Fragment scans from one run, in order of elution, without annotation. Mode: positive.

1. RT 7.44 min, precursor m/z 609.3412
Dominant (over 50%) at m/z 609.341.
Trace (up to 5%) at m/z 607.329.

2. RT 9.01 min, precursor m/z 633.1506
Dominant (over 50%) at m/z 633.151.
Minor (5 to 20%) at m/z 357.068.
Trace (up to 5%) at m/z 223.063 / 224.065 / 225.060 / 226.041 / 285.013 / 287.010 / 299.057 / 300.064 / 301.060 / 355.070 / 356.073 / 358.077 / 361.028.

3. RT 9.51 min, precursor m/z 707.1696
Dominant (over 50%) at m/z 707.169.
Minor (5 to 20%) at m/z 357.069.
Trace (up to 5%) at m/z 184.889 / 299.064 / 301.061 / 355.073 / 359.027.

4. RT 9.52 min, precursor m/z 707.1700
Dominant (over 50%) at m/z 707.168.
Trace (up to 5%) at m/z 184.888 / 360.031.

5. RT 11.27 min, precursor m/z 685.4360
Dominant (over 50%) at m/z 685.437.
Trace (up to 5%) at m/z 158.962 / 226.952.

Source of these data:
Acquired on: maXis
Method: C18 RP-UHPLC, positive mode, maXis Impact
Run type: blank
Study: Food potato 2018
